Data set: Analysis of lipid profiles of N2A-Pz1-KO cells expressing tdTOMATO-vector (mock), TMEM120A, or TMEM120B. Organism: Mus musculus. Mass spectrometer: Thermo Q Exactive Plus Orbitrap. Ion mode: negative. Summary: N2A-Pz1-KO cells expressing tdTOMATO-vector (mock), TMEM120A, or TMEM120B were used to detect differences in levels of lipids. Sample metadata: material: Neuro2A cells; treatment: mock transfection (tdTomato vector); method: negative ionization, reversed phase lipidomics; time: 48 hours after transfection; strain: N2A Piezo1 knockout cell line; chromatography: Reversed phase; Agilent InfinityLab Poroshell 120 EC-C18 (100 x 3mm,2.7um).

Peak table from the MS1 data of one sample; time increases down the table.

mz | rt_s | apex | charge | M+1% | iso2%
622.3127 | 588 | 1.1e5 | - | - | -
543.3750 | 588 | 8.1e4 | - | - | -
350.2698 | 588 | 5.6e4 | - | - | -
983.6506 | 588 | 4.9e4 | - | - | -
433.2420 | 589 | 1.6e5 | 1 | 25 | -
651.3509 | 589 | 9.1e4 | - | - | -
1041.6521 | 589 | 7.2e4 | 1 | 75 | -
234.9758 | 589 | 5.9e4 | - | - | -
959.6509 | 589 | 3.8e5 | - | - | -
389.2350 | 589 | 7.7e4 | - | - | -
613.3355 | 589 | 4.9e4 | - | - | -
618.2555 | 589 | 4.7e4 | - | - | -
227.2016 | 590 | 3.8e5 | - | - | -
630.3776 | 590 | 2.6e5 | 1 | 50 | -
510.3198 | 590 | 2.3e5 | - | - | -
724.3039 | 590 | 1.9e5 | 1 | 42 | -
526.3510 | 590 | 1.7e5 | - | - | -
1061.7171 | 590 | 8.0e4 | 1 | 78 | -
1021.7231 | 590 | 5.8e4 | - | - | -
704.3167 | 590 | 5.1e4 | - | - | -
1123.6558 | 590 | 4.8e4 | 1 | 52 | -
568.3618 | 590 | 3.4e5 | - | - | -
432.2459 | 590 | 9.3e4 | - | - | -
233.0816 | 590 | 7.9e4 | - | - | -
253.1445 | 590 | 5.6e4 | - | - | -
228.0574 | 590 | 4.9e4 | - | - | -
516.3221 | 590 | 4.7e4 | - | - | -
217.0030 | 591 | 3.7e5 | - | - | -
960.6543 | 591 | 1.7e5 | 1 | 36 | -
232.0486 | 591 | 6.5e4 | - | - | -
1033.6863 | 591 | 4.7e4 | - | - | -
511.3232 | 591 | 7.8e4 | - | - | -
602.3821 | 591 | 6.3e4 | - | - | -
237.0378 | 591 | 5.8e4 | - | - | -
466.3299 | 592 | 1.2e5 | 1 | 27 | -
569.3651 | 592 | 1.1e5 | - | - | -
382.2961 | 592 | 9.7e4 | 1 | 35 | -
388.2784 | 593 | 8.0e4 | - | - | -
489.2679 | 593 | 5.1e4 | - | - | -
527.3544 | 593 | 5.0e4 | - | - | -
623.3737 | 593 | 1.4e5 | - | - | -
712.4415 | 593 | 1.4e5 | - | - | -
647.5578 | 593 | 5.6e4 | 1 | 47 | -
486.8971 | 593 | 5.0e4 | - | - | -
752.4743 | 593 | 4.9e4 | - | - | -
271.2278 | 594 | 3.4e5 | 1 | 20 | -
421.3171 | 594 | 1.2e5 | 1 | 25 | -
1007.6137 | 594 | 9.7e4 | 1 | 65 | -
239.0597 | 594 | 8.2e4 | - | - | -
466.3197 | 594 | 8.0e4 | - | - | -
1029.5952 | 594 | 5.1e4 | 1 | 57 | -
313.0784 | 594 | 5.0e4 | - | - | -
226.1894 | 594 | 1.1e5 | - | - | -
611.3163 | 594 | 8.4e4 | - | - | -
777.4216 | 594 | 8.0e4 | 1 | 51 | -
806.3079 | 594 | 7.2e4 | - | - | -
331.2103 | 594 | 4.8e4 | - | - | -
704.3743 | 595 | 1.3e5 | - | - | -
261.0243 | 595 | 6.5e4 | - | - | -
436.2833 | 595 | 3.2e5 | - | - | -
471.2627 | 595 | 5.9e4 | 2 | 41 | -
279.1965 | 595 | 5.3e4 | - | - | -
239.2016 | 596 | 2.2e5 | - | - | -
983.6143 | 596 | 9.6e4 | - | - | -
692.3169 | 596 | 7.9e4 | - | - | -
786.3784 | 596 | 6.3e4 | - | - | -
432.3695 | 596 | 6.2e4 | - | - | -
309.2435 | 597 | 3.5e5 | 1 | 21 | -
610.3128 | 597 | 2.4e5 | - | - | -
232.0853 | 597 | 6.1e4 | - | - | -
387.2751 | 598 | 3.0e5 | - | - | -
463.2830 | 598 | 2.4e5 | 1 | 28 | -
221.0231 | 598 | 1.9e5 | - | - | -
466.2940 | 598 | 9.3e4 | - | - | -
705.3776 | 598 | 4.7e4 | - | - | -
512.3354 | 598 | 2.3e5 | 1 | 26 | -
696.4091 | 598 | 1.1e5 | 1 | 39 | -
520.3018 | 599 | 1.2e5 | 1 | 36 | -
202.0384 | 599 | 5.3e4 | - | - | -
306.1346 | 599 | 5.1e4 | - | - | -
517.3127 | 600 | 7.5e4 | - | - | -
203.0347 | 600 | 4.7e4 | - | - | -
985.6660 | 600 | 5.3e4 | 1 | 46 | -
552.3667 | 601 | 7.3e4 | - | - | -
594.3774 | 602 | 2.9e5 | 1 | 31 | 8
516.3093 | 602 | 2.7e5 | - | - | -
648.3858 | 602 | 2.3e5 | 1 | 38 | -
349.2417 | 602 | 1.1e5 | - | - | -
640.4196 | 603 | 3.4e5 | 1 | 29 | -
650.4402 | 603 | 4.7e4 | 1 | 52 | -
730.3899 | 604 | 7.7e4 | 1 | 41 | -
327.2177 | 605 | 5.2e4 | - | - | -
668.3155 | 606 | 1.8e5 | 1 | 36 | -
771.4326 | 607 | 1.5e5 | 1 | 42 | 14
462.2996 | 607 | 8.0e4 | 1 | 30 | -
375.2752 | 607 | 6.4e4 | - | - | -
750.3217 | 608 | 9.2e4 | 1 | 43 | -
463.3277 | 609 | 2.8e5 | 1 | 28 | -
389.2697 | 609 | 1.3e5 | - | - | -
546.3174 | 609 | 4.8e4 | - | - | -
